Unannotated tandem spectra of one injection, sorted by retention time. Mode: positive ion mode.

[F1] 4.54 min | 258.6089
77.0415 3%
95.0523 5%
105.0364 100%
106.0397 9%
112.9930 1%
115.0090 2%
117.0052 1%
131.0057 1%
133.0203 3%
149.0156 1%
151.0304 2%
160.9953 10%
163.0791 32%
164.0829 4%
179.0060 21%
180.0098 1%
191.0644 2%
193.0225 2%
197.0171 41%
198.0209 3%
209.0741 2%
211.0332 5%
215.0276 61%
216.0308 6%
217.0297 1%
219.0222 1%
229.0442 4%
233.0381 4%

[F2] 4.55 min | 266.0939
77.0424 8%
81.0374 4%
95.0522 12%
105.0369 100%
106.0404 6%
130.9829 9%
132.9771 4%
146.9764 5%
148.9927 15%
150.9875 69%
151.9906 5%
154.9828 4%
163.0789 11%
164.9890 4%
168.9984 39%
170.0005 4%
182.9806 4%
187.0086 6%
191.0186 10%
194.9795 5%
200.9887 6%
209.0305 28%
210.0318 4%
212.9891 16%
215.0236 4%
231.0007 6%
235.0118 4%
253.0203 20%

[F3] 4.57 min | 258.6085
77.0413 3%
95.0510 4%
105.0360 100%
106.0395 9%
117.0038 1%
133.0202 2%
149.0147 1%
151.0315 2%
160.9957 4%
163.0786 31%
164.0829 5%
179.0060 13%
180.0115 2%
183.0388 1%
191.0636 1%
193.0223 2%
197.0161 23%
198.0201 2%
209.0751 2%
211.0326 3%
215.0270 39%
216.0303 5%
219.0181 1%
229.0434 2%
233.0373 2%

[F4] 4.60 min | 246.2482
88.0769 9%
95.0489 5%
105.0364 20%
106.0896 11%
160.9947 7%
163.0325 5%
179.0059 19%
191.0663 5%
197.0156 28%
202.2199 5%
215.0268 32%
228.2357 29%
244.2121 5%
246.2486 100%

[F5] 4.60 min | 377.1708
105.0364 22%
133.0200 2%
145.0729 4%
157.0547 3%
160.9951 10%
166.0609 4%
173.0525 4%
177.0724 4%
179.0052 24%
191.0635 10%
197.0163 49%
197.0880 23%
198.0202 3%
206.0929 8%
209.0726 13%
215.0271 70%
216.0298 7%
233.0374 7%
237.0485 4%
255.0586 7%
258.1076 100%
259.1101 5%
277.0811 8%
295.0917 40%
296.0954 6%
313.1027 21%
314.1062 4%
319.0585 4%

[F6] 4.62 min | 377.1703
105.0365 22%
145.0737 8%
154.0789 3%
160.9947 9%
163.0786 3%
173.0527 4%
179.0055 22%
191.0639 11%
197.0167 41%
197.0878 23%
198.0205 3%
206.0933 13%
207.0591 3%
209.0723 11%
215.0274 69%
216.0312 5%
233.0386 4%
237.0480 3%
255.0594 5%
258.1075 100%
259.1101 5%
277.0814 9%
289.1396 2%
295.0920 52%
296.0948 7%
313.1032 26%
314.1057 4%
319.0562 3%

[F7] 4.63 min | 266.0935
95.0534 5%
105.0368 53%
106.0407 4%
128.9664 4%
130.9825 5%
132.9777 8%
134.9922 5%
148.9926 14%
150.9873 100%
151.9900 10%
154.9806 4%
163.0805 7%
164.9672 4%
168.9986 51%
170.0005 6%
187.0117 8%
191.0186 8%
194.9802 6%
200.9882 8%
205.0180 6%
207.0355 7%
209.0307 22%
212.9899 32%
213.9933 4%
231.0010 14%
235.0105 4%
253.0211 29%
254.0224 4%

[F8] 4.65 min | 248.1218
95.0518 9%
105.0360 36%
112.9948 17%
114.0452 4%
115.0097 5%
131.0048 28%
133.0192 8%
149.0152 32%
160.9941 10%
167.0252 8%
173.0529 4%
179.0050 27%
181.0371 5%
183.0745 4%
189.0483 12%
191.0652 8%
192.0666 4%
197.0160 53%
199.0488 7%
201.0841 9%
207.0583 11%
209.0766 15%
215.0277 100%
216.0306 7%
219.0944 12%
233.0394 9%
237.1063 36%
246.2457 8%

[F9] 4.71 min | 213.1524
77.0408 6%
79.0570 4%
81.0734 4%
83.0511 2%
91.0563 7%
93.0724 2%
95.0518 12%
105.0109 2%
105.0363 100%
105.0696 2%
106.0395 10%
107.0899 6%
109.0682 2%
131.0897 2%
133.1025 3%
135.1185 3%
149.0626 55%
150.0651 5%
165.0001 2%

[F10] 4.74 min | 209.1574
67.0578 2%
77.0424 8%
91.0558 3%
93.0707 2%
95.0517 11%
99.0458 2%
105.0364 100%
105.0747 5%
106.0412 4%
107.0878 2%
109.0681 2%
119.0867 3%
123.0818 4%
131.0897 2%
133.1093 2%
149.0309 2%
149.0632 52%
149.0974 2%
150.0663 3%
153.0568 2%
193.0797 2%

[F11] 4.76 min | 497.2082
95.0511 4%
117.0721 11%
125.1010 2%
129.0737 2%
131.0877 6%
133.1024 5%
149.0997 2%
151.1133 2%
157.1041 4%
175.1150 14%
176.1179 3%
183.1068 2%
235.1381 3%
257.1174 7%
259.0994 15%
260.1003 2%
261.1142 100%
262.1187 12%
277.0666 4%
317.1405 10%
318.1459 3%
377.1631 19%
378.1703 5%
437.1848 32%
438.1917 8%
495.2611 2%
495.2927 2%
497.2077 29%

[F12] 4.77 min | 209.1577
77.0408 6%
95.0512 15%
105.0359 100%
105.0716 3%
106.0413 5%
149.0294 2%
149.0623 52%
150.0645 3%
163.0359 2%
167.0641 3%
169.0795 12%
193.0796 14%

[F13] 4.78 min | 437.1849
117.0733 1%
121.0667 1%
131.0878 2%
133.1041 4%
142.0815 2%
147.0837 1%
157.1033 2%
175.1146 14%
176.1173 2%
193.1253 1%
235.1365 25%
236.1404 4%
317.1409 6%
318.1435 1%
377.1644 18%
378.1656 3%
435.1702 100%
435.2423 3%
435.2787 3%
437.1800 9%

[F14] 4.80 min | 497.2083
117.0718 2%
131.0876 1%
133.1040 2%
175.1151 5%
176.1171 1%
257.1198 1%
259.0984 100%
260.1022 14%
261.1137 35%
262.1175 4%
317.1404 3%
377.1635 6%
378.1651 1%
437.1869 10%
438.1897 2%
495.2961 1%
497.2087 10%

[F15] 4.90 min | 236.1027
77.0433 3%
79.0536 3%
95.0511 6%
105.0359 100%
106.0379 4%
131.0038 3%
163.0425 3%
163.0786 23%
171.0353 4%
181.0571 3%
189.0439 7%
207.0571 3%
215.0223 4%
227.0615 5%
231.0588 5%

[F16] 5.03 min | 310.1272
71.0152 12%
86.9922 3%
93.0713 3%
95.0506 4%
95.0867 4%
100.0226 9%
105.0351 5%
109.1031 2%
111.0838 3%
116.0178 35%
118.0341 22%
119.0398 2%
119.0875 3%
125.0972 5%
133.1044 2%
135.0813 2%
139.1133 2%
149.0609 2%
151.1128 3%
159.1219 3%
165.0938 3%
166.9579 100%
167.9612 3%
168.9557 5%
184.9694 11%
187.1133 2%
205.1227 7%
215.0277 4%

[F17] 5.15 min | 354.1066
99.0463 13%
105.0348 31%
121.0290 45%
133.1035 12%
135.0461 43%
149.0606 29%
150.9852 12%
151.1146 14%
153.0928 22%
163.0768 15%
165.0550 14%
167.0889 14%
168.9986 12%
197.0147 30%
215.0240 42%
237.1041 18%
238.9996 18%
247.0884 17%
247.1357 17%
248.1439 12%
259.1212 14%
265.1471 17%
285.0656 15%
285.1019 15%
335.2122 13%
351.2137 16%
352.2246 21%
354.1072 100%

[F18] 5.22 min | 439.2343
105.0353 12%
125.0609 6%
125.0957 8%
147.1189 6%
149.0613 36%
149.0977 6%
151.1119 5%
161.1323 6%
169.0999 6%
173.1360 5%
184.0737 17%
189.1182 6%
193.0874 8%
197.0134 5%
211.0962 8%
213.1239 5%
233.0799 8%
245.0645 7%
263.0792 6%
436.2795 55%
437.2607 22%
437.2764 23%
439.2340 100%

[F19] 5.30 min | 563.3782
123.0830 1%
125.0970 2%
143.0843 1%
165.0919 1%
171.1034 1%
185.0819 1%
189.1143 1%
201.1263 1%
227.1288 4%
228.1336 1%
245.1394 1%
261.1110 2%
263.0836 1%
275.0801 1%
323.1848 2%
337.1010 1%
351.1850 1%
351.2159 1%
353.1670 1%
371.1775 2%
373.1863 1%
397.2242 1%
415.2335 1%
503.3002 1%
505.3128 1%
560.3293 1%
561.3455 5%
563.3796 100%

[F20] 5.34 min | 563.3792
105.0342 2%
125.0958 3%
143.1057 2%
149.0607 2%
149.0976 2%
165.0888 2%
223.0960 2%
227.1266 3%
228.1310 2%
245.1403 2%
261.1095 7%
261.1509 2%
262.1155 2%
269.1332 2%
293.1755 2%
321.1721 2%
323.1820 9%
324.1901 2%
327.0905 3%
359.2050 2%
369.1942 2%
385.3123 3%
415.2391 2%
447.2744 3%
505.3131 2%
560.3307 3%
561.3389 15%
563.3781 100%

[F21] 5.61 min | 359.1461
91.0569 6%
95.0481 3%
105.0343 28%
106.0387 3%
107.0854 2%
109.1030 4%
125.0965 3%
143.0730 3%
147.0442 100%
148.0474 11%
149.0599 34%
163.0753 30%
164.0755 4%
165.0880 3%
191.0689 4%
197.0132 3%
209.0611 3%
215.0258 3%
227.0557 3%
233.0755 3%
237.1088 9%
238.1136 4%
243.0982 4%
244.0980 3%
245.0685 3%
263.0765 3%
359.1464 48%

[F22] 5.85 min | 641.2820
125.0962 7%
189.1126 8%
213.1124 6%
227.1269 75%
241.1411 5%
245.0677 14%
245.1370 6%
263.0784 19%
277.2128 6%
311.0526 6%
335.2188 11%
336.2204 7%
337.0994 7%
337.2327 10%
369.1639 6%
371.2087 10%
381.1265 9%
397.1495 7%
397.2274 5%
415.1642 11%
440.3228 6%
453.1772 72%
454.1821 19%
471.1902 46%
472.1938 6%
638.3820 6%
639.3316 13%
641.2823 100%

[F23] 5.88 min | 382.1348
81.0729 10%
101.0208 10%
105.0333 14%
107.0831 11%
109.1004 14%
111.0806 10%
143.0903 9%
145.0960 9%
148.9984 21%
159.1142 15%
161.0979 11%
176.9939 41%
179.0648 10%
195.0049 57%
213.0372 41%
215.0215 16%
259.0959 27%
259.1654 10%
260.0995 11%
263.1128 11%
293.2065 34%
356.1823 14%
379.2426 10%
382.1304 100%

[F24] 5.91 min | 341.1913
81.0699 10%
95.0864 10%
105.0338 75%
109.1001 8%
121.0292 4%
121.0996 5%
125.0952 6%
137.0944 5%
147.1155 6%
149.0591 6%
149.0918 5%
163.0739 71%
164.0789 6%
215.0214 10%
231.0534 5%
245.0631 5%
269.1355 7%
285.0687 6%
285.1328 16%
341.1899 100%

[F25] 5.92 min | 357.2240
83.0863 16%
93.0689 6%
105.0335 88%
106.0336 5%
109.1013 9%
111.0819 6%
121.0281 100%
122.0322 8%
123.0422 3%
127.1105 6%
133.0633 5%
135.0800 3%
143.0501 4%
149.0591 7%
157.0833 5%
159.0815 4%
161.0590 15%
163.0749 83%
164.0739 4%
175.0961 4%
179.0691 51%
180.0696 3%
197.0075 4%
205.0791 3%
215.0205 6%
355.2369 5%
355.2762 7%
357.2218 5%

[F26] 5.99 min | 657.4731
125.0953 10%
149.0588 10%
153.0895 4%
171.1010 7%
175.1321 5%
189.1098 20%
207.0988 4%
225.1112 4%
227.1259 43%
228.1315 5%
245.1370 4%
334.0948 4%
337.1026 61%
338.1052 100%
339.1090 86%
340.1129 49%
341.1119 8%
397.2177 16%
415.2299 11%
451.0376 4%
451.2281 9%
469.0446 28%
469.2394 28%
470.2452 6%
619.2214 36%
620.2250 7%
637.2309 5%
639.3359 8%

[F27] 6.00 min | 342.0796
77.0390 4%
95.0486 6%
105.0332 100%
106.0365 7%
149.0583 66%
150.0618 7%
150.9832 20%
151.9858 2%
153.9909 2%
163.0741 2%
168.9932 10%
176.9979 5%
194.9726 4%
195.0084 11%
196.0120 2%
212.9821 18%
213.9857 2%
214.9825 1%
220.9870 4%
230.9929 7%
232.9942 1%
238.9979 22%
240.0020 2%
257.0082 4%
265.0115 5%
283.0241 23%
284.0263 2%
285.0244 2%

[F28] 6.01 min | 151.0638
77.0391 26%
78.0426 3%
95.0489 33%
96.0524 4%
105.0344 100%
106.0374 15%
107.0386 1%
149.0586 18%

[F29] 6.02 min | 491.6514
105.0329 39%
106.0362 3%
149.0584 64%
150.0618 6%
160.9902 2%
178.9998 4%
184.0718 18%
197.0100 7%
215.0205 11%
249.0420 1%
267.0514 5%
273.0752 3%
285.0617 9%
286.0653 1%
334.0934 100%
335.0959 11%
336.0905 2%
345.0617 3%
371.0766 12%
372.0800 2%
389.0867 10%
390.0905 2%
475.1024 28%
476.1057 8%
477.1071 2%

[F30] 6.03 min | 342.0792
77.0392 4%
95.0490 6%
105.0330 100%
106.0361 6%
132.9729 2%
149.0585 69%
150.0617 6%
150.9826 19%
151.9851 3%
163.0731 2%
168.9930 9%
176.9974 4%
182.9713 2%
194.9711 4%
195.0076 11%
210.9873 2%
212.9824 17%
213.9848 2%
220.9875 4%
230.9917 7%
237.0013 2%
238.9971 19%
240.0002 2%
257.0081 4%
265.0118 5%
283.0229 24%
284.0260 3%
285.0264 2%

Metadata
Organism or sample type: Homo sapiens
Acquired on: maXis
Preparation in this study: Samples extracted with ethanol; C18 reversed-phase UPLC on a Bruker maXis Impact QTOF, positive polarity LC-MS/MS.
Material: oral cavity swab
Method: C18 RP-UPLC maXis Impact positive mode
Clinical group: healthy late preterm infant
Tags: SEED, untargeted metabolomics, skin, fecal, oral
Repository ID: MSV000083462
